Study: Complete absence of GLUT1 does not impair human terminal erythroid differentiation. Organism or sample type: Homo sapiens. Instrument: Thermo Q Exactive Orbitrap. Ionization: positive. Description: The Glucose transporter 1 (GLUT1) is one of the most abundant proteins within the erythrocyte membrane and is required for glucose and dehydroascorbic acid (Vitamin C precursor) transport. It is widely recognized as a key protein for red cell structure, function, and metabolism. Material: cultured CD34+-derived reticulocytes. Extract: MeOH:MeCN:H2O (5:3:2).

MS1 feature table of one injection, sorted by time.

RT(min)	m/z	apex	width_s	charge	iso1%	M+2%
3.75	82.014	1.6e5	5	-	-	-
3.75	466.329	1.3e5	6	1	21	-
3.75	401.761	1.3e5	4	-	-	-
3.75	128.019	1.2e5	2	-	-	-
3.75	164.067	1.2e5	5	-	-	-
3.75	204.991	1.0e5	2	-	-	-
3.75	734.568	1.0e5	3	-	-	-
3.75	257.939	1.0e5	1	-	-	-
3.75	337.167	9.9e4	3	-	-	-
3.75	315.929	9.8e4	2	-	-	-
3.75	283.856	9.8e4	2	-	-	-
3.75	354.931	9.1e4	5	-	-	-
3.75	114.559	9.1e4	2	-	-	-
3.75	487.269	8.8e4	1	-	-	-
3.76	140.975	2.7e5	6	-	-	-
3.76	100.012	2.6e5	6	-	-	-
3.76	211.010	2.6e5	4	-	-	-
3.76	228.007	2.5e5	4	-	-	-
3.76	74.531	2.4e5	5	-	-	-
3.76	208.015	2.3e5	4	-	-	-
3.76	133.530	2.2e5	4	-	-	-
3.76	162.994	2.1e5	2	-	-	-
3.76	166.988	2.1e5	2	-	-	-
3.76	166.999	1.6e5	4	-	-	-
3.76	133.033	1.4e5	3	-	-	-
3.76	322.887	1.4e5	2	-	-	-
3.76	675.542	1.3e5	5	-	-	-
3.76	144.957	1.3e5	5	-	-	-
3.76	198.017	1.2e5	5	-	-	-
3.76	102.509	1.1e5	6	-	-	-
3.76	114.957	1.1e5	9	-	-	-
3.76	224.988	1.1e5	10	-	-	-
3.76	128.958	1.1e5	3	-	-	-
3.76	857.568	1.0e5	2	-	-	-
3.76	407.747	1.0e5	3	-	-	-
3.76	83.038	9.3e4	3	-	-	-
3.76	326.879	9.1e4	3	-	-	-
3.76	270.604	9.1e4	2	-	-	-
3.76	184.002	9.1e4	8	-	-	-
3.76	187.981	9.0e4	4	-	-	-
3.76	114.980	8.9e4	4	-	-	-
3.76	168.987	7.8e4	4	-	-	-
3.76	184.018	7.4e4	2	-	-	-
3.76	130.960	7.4e4	3	-	-	-
3.76	134.530	7.1e4	2	-	-	-
3.77	127.968	2.8e5	4	-	-	-
3.77	118.028	1.9e5	4	-	-	-
3.77	324.883	1.5e5	4	-	-	-
3.77	779.517	1.3e5	5	-	-	-
3.77	99.970	1.2e5	5	-	-	-
3.77	104.031	1.2e5	4	-	-	-
3.77	83.537	1.2e5	6	-	-	-
3.77	147.952	1.2e5	6	-	-	-
3.77	121.967	1.2e5	2	-	-	-
3.77	114.518	1.1e5	2	-	-	-
3.77	204.020	1.0e5	2	-	-	-
3.77	144.988	9.9e4	1	-	-	-
3.77	127.975	7.6e4	3	-	-	-
3.77	273.916	7.5e4	2	-	-	-
3.77	95.546	6.9e4	2	-	-	-
3.77	132.032	6.8e4	3	-	-	-
3.77	93.504	3.0e5	5	-	-	-
3.77	239.106	2.8e5	4	-	-	-
3.77	82.023	2.7e5	4	-	-	-
3.77	317.659	2.5e5	2	2	30	-
3.77	401.265	1.4e5	4	-	-	-
3.77	74.034	1.4e5	4	-	-	-
3.77	180.006	1.1e5	4	-	-	-
3.77	386.748	1.0e5	3	-	-	-
3.77	190.978	1.0e5	4	-	-	-
3.77	102.533	9.9e4	2	-	-	-
3.77	318.657	9.6e4	2	-	-	-
3.77	133.993	7.7e4	4	-	-	-
3.77	213.010	6.7e4	4	-	-	-
3.77	813.682	6.0e4	4	-	-	-
3.78	184.073	2.3e5	5	-	-	-
3.78	79.997	2.2e5	8	-	-	-
3.78	101.012	1.5e5	5	-	-	-
3.78	102.955	1.3e5	6	-	-	-
3.78	329.270	9.5e4	3	-	-	-
3.78	83.518	9.1e4	7	-	-	-
3.78	288.160	7.3e4	2	-	-	-
3.78	380.209	7.2e4	4	-	-	-
3.78	298.144	2.8e5	3	-	-	-
3.78	74.033	2.2e5	5	-	-	-
3.78	84.995	2.1e5	4	-	-	-
3.78	84.960	2.0e5	6	-	-	-
3.78	137.923	1.6e5	5	-	-	-
3.78	267.647	1.5e5	2	-	-	-
3.78	382.271	1.4e5	6	-	-	-
3.78	518.321	1.3e5	2	-	-	-
3.78	276.633	1.2e5	3	-	-	-
3.78	101.010	1.1e5	3	-	-	-
3.78	402.263	7.6e4	2	-	-	-
3.78	142.980	7.5e4	4	-	-	-
3.78	181.978	7.4e4	2	-	-	-
3.79	406.748	2.4e5	4	2	39	-
3.79	141.951	2.2e5	5	-	-	-
3.79	119.957	1.8e5	21	-	-	-
3.79	92.004	1.2e5	4	-	-	-
3.79	191.014	1.1e5	4	-	-	-
3.79	108.525	1.0e5	6	-	-	-
3.79	343.787	9.3e4	5	-	-	-
3.79	138.957	9.0e4	3	-	-	-
3.79	131.023	8.0e4	6	-	-	-
3.79	217.979	2.6e5	5	-	-	-
3.79	150.988	2.5e5	5	-	-	-
3.79	166.954	1.3e5	5	-	-	-
3.79	178.006	1.2e5	5	-	-	-
3.79	219.976	9.5e4	4	-	-	-
3.80	407.756	1.4e5	5	-	-	-
3.80	96.011	1.1e5	1	-	-	-
3.80	175.954	1.0e5	9	-	-	-
3.80	248.863	8.7e4	7	-	-	-
3.80	841.223	8.3e4	4	-	-	-
3.80	378.241	7.1e4	3	-	-	-
3.80	123.966	7.1e4	2	-	-	-
3.80	97.992	6.7e4	6	-	-	-
3.80	796.948	5.7e4	3	-	-	-
3.80	135.925	3.0e5	6	-	-	-
3.80	343.285	2.9e5	5	-	-	-
3.80	135.927	2.2e5	7	-	-	-
3.80	116.962	2.1e5	19	-	-	-
3.80	779.609	1.8e5	6	-	-	-
3.80	151.980	1.4e5	9	-	-	-
3.80	179.985	1.4e5	15	-	-	-
3.80	275.633	1.4e5	5	-	-	-
3.80	408.257	1.3e5	3	-	-	-
3.80	322.882	1.3e5	4	-	-	-
3.80	147.993	1.2e5	3	-	-	-
3.80	271.916	1.1e5	5	-	-	-
3.80	164.991	1.0e5	4	-	-	-
3.80	281.856	9.6e4	7	-	-	-
3.80	192.964	8.9e4	9	-	-	-
3.80	300.897	8.3e4	2	-	-	-
3.80	120.969	8.0e4	15	-	-	-
3.80	255.939	7.7e4	6	-	-	-
3.80	271.894	7.6e4	5	-	-	-
3.80	313.905	6.8e4	2	-	-	-
3.81	157.988	2.6e5	6	-	-	-
3.81	399.763	2.5e5	4	2	65	-
3.81	203.022	1.4e5	6	-	-	-
3.81	308.091	9.8e4	6	-	-	-
3.81	183.962	8.0e4	7	-	-	-
3.81	74.938	7.9e4	10	-	-	-
3.81	289.641	1.3e5	3	-	-	-
3.81	385.748	8.6e4	1	-	-	-
3.81	93.006	7.7e4	6	-	-	-
3.81	145.170	5.6e4	7	-	-	-
3.82	121.957	6.9e4	2	-	-	-
3.82	144.065	6.4e4	6	-	-	-
3.82	411.739	6.1e4	2	-	-	-
3.83	138.959	1.4e5	4	-	-	-
3.83	162.944	9.7e4	4	-	-	-
3.83	165.113	7.3e4	1	-	-	-
3.83	97.933	6.9e4	6	-	-	-
3.83	160.949	2.2e5	4	-	-	-
3.83	286.906	1.9e5	6	-	-	-
3.83	153.982	1.8e5	6	-	-	-
3.83	256.916	1.6e5	6	-	-	-
3.83	714.641	1.0e5	8	-	-	-
3.83	243.002	9.8e4	2	-	-	-
3.83	130.933	8.4e4	12	-	-	-
3.83	74.097	7.8e4	6	-	-	-
3.83	227.982	7.2e4	12	-	-	-
3.84	158.949	2.6e5	8	-	-	-
3.84	166.983	9.0e4	16	-	-	-
3.84	108.523	9.0e4	19	-	-	-
3.84	142.976	6.1e4	2	-	-	-
3.84	266.938	5.4e4	3	-	-	-
3.84	250.960	7.0e4	3	-	-	-
3.85	254.915	2.3e5	7	-	-	-
3.85	274.857	2.2e5	4	-	-	-
3.85	153.959	1.8e5	8	-	-	-
3.85	245.879	1.4e5	5	-	-	-
3.85	171.959	1.1e5	10	-	-	-
3.85	200.857	8.3e4	6	-	-	-
3.85	354.840	8.0e4	4	-	-	-
3.85	225.911	7.7e4	6	-	-	-
3.85	341.809	5.7e4	3	-	-	-
3.85	145.930	5.6e4	5	-	-	-
3.86	213.889	1.7e5	7	-	-	-
3.86	249.913	1.5e5	7	-	-	-
3.86	69.495	1.1e5	5	-	-	-
3.86	272.881	9.0e4	5	-	-	-
3.86	78.500	8.3e4	3	-	-	-
3.86	387.814	6.0e4	5	-	-	-
3.86	303.883	2.3e5	9	-	-	-
3.86	132.930	1.2e5	17	-	-	-
3.86	132.933	1.1e5	6	-	-	-
3.86	315.884	9.5e4	5	-	-	-
3.86	410.759	6.3e4	3	-	-	-
3.86	69.046	5.9e4	2	-	-	-
3.87	69.071	6.3e4	2	-	-	-
3.87	84.064	9.2e4	14	-	-	-
3.87	84.081	5.5e4	5	-	-	-
3.88	308.857	2.2e5	9	-	-	-
3.88	420.787	1.3e5	9	-	-	-
3.88	857.368	1.1e5	4	-	-	-
3.88	196.993	7.0e4	13	-	-	-
3.88	224.128	5.4e4	4	-	-	-
3.89	102.128	5.9e4	5	-	-	-
3.89	139.998	2.0e5	4	-	-	-
3.89	173.956	1.8e5	9	-	-	-
3.89	270.886	1.7e5	7	-	-	-
3.89	285.399	1.0e5	4	-	-	-
3.89	294.862	9.0e4	21	-	-	-
3.89	159.989	5.1e4	3	-	-	-
3.89	377.785	5.0e4	4	-	-	-
3.90	215.979	2.2e5	7	-	-	-
3.90	310.855	1.3e5	11	-	-	-
3.90	89.003	1.0e5	7	-	-	-
3.90	857.268	7.1e4	2	-	-	-
3.90	114.074	6.8e4	2	-	-	-
3.90	133.993	4.3e4	2	-	-	-
3.90	714.558	9.1e4	3	-	-	-
3.91	175.957	9.4e4	5	-	-	-
3.92	659.901	7.8e4	4	-	-	-
3.92	199.029	7.4e4	15	-	-	-
3.92	181.977	7.3e4	6	-	-	-
3.92	131.023	6.8e4	4	-	-	-
3.92	92.007	2.0e5	3	-	-	-
3.92	78.499	1.6e5	3	-	-	-
3.92	89.003	1.5e5	2	-	-	-
3.92	316.891	1.4e5	9	-	-	-
3.92	301.887	1.2e5	9	-	-	-
3.92	172.991	1.1e5	8	-	-	-
3.92	714.725	1.0e5	3	-	-	-
3.92	99.515	8.9e4	4	-	-	-
3.92	372.735	8.8e4	7	-	-	-
3.92	779.609	4.9e4	2	-	-	-
3.92	145.035	4.8e4	3	-	-	-
3.92	199.180	4.0e4	2	-	-	-
3.93	99.011	2.9e5	12	-	-	-
3.93	166.486	1.8e5	7	-	-	-
3.93	119.025	1.8e5	6	-	-	-
3.93	173.001	9.2e4	4	-	-	-
3.93	201.991	8.4e4	6	-	-	-
3.93	94.966	8.0e4	11	-	-	-
3.93	87.506	7.2e4	3	-	-	-
3.93	129.952	5.6e4	10	-	-	-
3.93	130.533	2.7e5	14	-	-	-
3.93	152.489	1.8e5	7	-	-	-
3.93	123.964	1.7e5	12	-	-	-
3.93	264.886	1.3e5	4	-	-	-
3.93	135.992	1.2e5	12	-	-	-
3.93	230.890	1.0e5	16	-	-	-
3.93	109.989	8.9e4	9	-	-	-
3.93	157.006	7.4e4	6	-	-	-
3.93	83.930	7.3e4	16	-	-	-
3.93	99.970	7.1e4	9	-	-	-
3.93	271.894	6.4e4	2	-	-	-
3.93	224.128	5.9e4	2	-	-	-
3.93	295.918	5.5e4	4	-	-	-
3.94	105.520	1.3e5	6	-	-	-
3.94	180.022	1.1e5	8	-	-	-
3.94	81.938	9.0e4	8	-	-	-
3.94	290.887	8.8e4	3	-	-	-
3.94	257.898	5.8e4	9	-	-	-
3.95	247.943	1.8e5	11	-	-	-
3.95	299.912	1.5e5	12	-	-	-
3.95	145.985	1.4e5	7	-	-	-
3.95	160.964	1.1e5	10	-	-	-
3.95	101.012	1.1e5	6	-	-	-
3.95	263.908	8.1e4	8	-	-	-
3.95	332.910	6.4e4	5	-	-	-
3.95	167.982	5.9e4	5	-	-	-
3.95	295.870	2.1e5	7	-	-	-
3.95	143.039	1.9e5	20	-	-	-
3.95	129.959	1.5e5	9	-	-	-
3.95	162.472	1.4e5	4	-	-	-
3.95	116.968	1.1e5	11	-	-	-
3.95	96.011	1.1e5	7	-	-	-
3.95	273.891	9.9e4	6	-	-	-
3.95	313.928	9.3e4	11	-	-	-
3.95	300.897	8.7e4	9	-	-	-
3.95	366.798	7.4e4	10	-	-	-
3.95	82.000	6.7e4	5	-	-	-
3.95	125.957	6.0e4	11	-	-	-
3.95	263.889	5.7e4	4	-	-	-
3.96	275.864	1.9e5	6	-	-	-
3.96	173.956	1.4e5	3	-	-	-
3.96	243.395	1.1e5	4	2	47	-
3.96	281.373	9.3e4	6	-	-	-
3.96	505.749	8.6e4	3	-	-	-
3.96	170.985	8.6e4	13	-	-	-
3.96	356.766	8.0e4	8	-	-	-
3.96	306.894	7.6e4	8	-	-	-
3.96	267.831	7.6e4	14	-	-	-
3.96	160.969	6.3e4	10	-	-	-
3.96	354.768	2.1e5	6	-	-	-
3.96	236.833	1.6e5	7	-	-	-
3.96	331.914	1.4e5	9	-	-	-
3.96	68.490	1.3e5	7	-	-	-
3.96	183.982	1.3e5	11	-	-	-
3.96	336.802	1.1e5	9	-	-	-
3.96	364.797	9.4e4	4	-	-	-
3.96	316.797	8.3e4	10	-	-	-
3.96	184.428	8.0e4	8	-	-	-
3.97	258.886	2.9e5	6	-	-	-
3.97	115.980	2.8e5	10	-	-	-
3.97	148.474	2.8e5	7	-	-	-
3.97	300.920	2.4e5	6	-	-	-
3.97	92.006	2.3e5	4	-	-	-
3.97	272.902	2.2e5	9	-	-	-
3.97	464.722	1.7e5	4	-	-	-
3.97	131.962	1.6e5	13	-	-	-
3.97	112.972	1.4e5	12	-	-	-
3.97	262.877	1.3e5	4	-	-	-
3.97	126.955	1.3e5	13	-	-	-
3.97	140.981	1.1e5	5	-	-	-
3.97	319.888	9.7e4	8	-	-	-
3.97	90.904	9.1e4	14	-	-	-
3.97	363.789	8.5e4	11	-	-	-
3.97	395.795	7.9e4	9	-	-	-
3.97	255.939	6.9e4	1	-	-	-
3.97	263.865	6.0e4	8	-	-	-
3.97	118.960	5.3e4	4	-	-	-
3.97	68.491	4.8e4	3	-	-	-
3.97	224.011	2.8e5	8	-	-	-
3.97	147.970	2.5e5	7	-	-	-
3.97	127.972	2.4e5	13	-	-	-
3.97	204.941	2.4e5	5	-	-	-
3.97	78.500	2.2e5	11	-	-	-
3.97	145.973	1.9e5	2	-	-	-
3.97	105.954	1.8e5	10	-	-	-
3.97	190.943	1.6e5	4	-	-	-
3.97	193.989	1.6e5	9	-	-	-
3.97	142.956	1.4e5	10	-	-	-
3.97	714.476	1.1e5	2	-	-	-
3.97	304.891	1.1e5	18	-	-	-
3.97	327.918	1.1e5	7	-	-	-
3.97	168.998	9.6e4	7	-	-	-
3.97	110.964	9.6e4	11	-	-	-
3.97	73.938	8.9e4	10	-	-	-
3.97	135.970	8.4e4	1	-	-	-
3.97	857.167	8.1e4	4	-	-	-
3.97	281.856	7.2e4	2	-	-	-
3.97	357.823	7.0e4	6	-	-	-
3.97	297.868	6.7e4	7	-	-	-
3.97	404.815	6.6e4	6	-	-	-
3.97	71.930	4.5e4	2	-	-	-
3.98	153.993	2.9e5	19	-	-	-
3.98	127.961	1.7e5	6	-	-	-
3.98	197.001	1.2e5	12	-	-	-
3.98	165.994	1.1e5	8	-	-	-
3.98	213.946	9.6e4	3	-	-	-
3.98	392.792	5.5e4	6	-	-	-
3.98	70.943	1.8e5	11	-	-	-
3.98	132.975	8.7e4	13	-	-	-
3.99	140.966	8.5e4	7	-	-	-
3.99	115.522	7.9e4	5	-	-	-
3.99	69.495	2.9e5	9	-	-	-
3.99	90.510	2.7e5	11	-	-	-
3.99	129.979	1.8e5	15	-	-	-
3.99	124.978	1.1e5	14	-	-	-
3.99	193.433	6.6e4	9	-	-	-
4.00	171.959	8.3e4	8	-	-	-
4.00	226.896	6.3e4	11	-	-	-
4.00	183.962	4.7e4	11	-	-	-
4.00	94.946	4.7e4	7	-	-	-
4.00	96.972	5.6e4	5	-	-	-
4.00	110.509	5.1e4	8	-	-	-
4.01	98.017	1.3e5	14	-	-	-
4.01	121.957	7.1e4	16	-	-	-
4.01	254.844	5.6e4	1	-	-	-
4.01	102.092	5.5e4	3	-	-	-
4.01	76.040	3.5e4	3	-	-	-
4.02	80.050	7.6e4	34	-	-	-
4.02	170.973	4.8e4	7	-	-	-
4.02	133.975	1.6e5	3	-	-	-
4.02	110.941	1.2e5	8	-	-	-
4.02	132.978	9.6e4	8	-	-	-
4.02	136.966	6.2e4	6	-	-	-
4.02	152.972	5.8e4	5	-	-	-
4.02	84.938	5.2e4	3	-	-	-
4.02	158.154	5.1e4	5	-	-	-
4.02	93.005	5.0e4	5	-	-	-
4.02	170.430	4.8e4	4	-	-	-
4.03	68.496	1.6e5	10	-	-	-
4.03	118.968	1.5e5	21	-	-	-
4.03	74.033	6.2e4	8	-	-	-
4.03	261.894	5.8e4	5	-	-	-
4.03	157.974	1.7e5	13	-	-	-
4.03	291.884	1.3e5	12	-	-	-
4.03	218.867	1.2e5	9	-	-	-
4.03	155.967	8.9e4	20	-	-	-
4.03	84.995	6.0e4	3	-	-	-
4.04	155.974	2.7e5	17	-	-	-
4.04	166.991	2.1e5	12	-	-	-
4.04	113.941	1.6e5	6	-	-	-
4.04	77.501	1.6e5	11	-	-	-
4.04	85.946	9.7e4	13	-	-	-
4.04	160.972	9.6e4	10	-	-	-
4.04	101.012	9.6e4	8	-	-	-
4.04	183.010	8.3e4	3	-	-	-
4.04	225.889	8.0e4	10	-	-	-
4.04	251.929	7.1e4	10	-	-	-
4.04	67.936	5.9e4	8	-	-	-
4.04	145.035	5.1e4	8	-	-	-
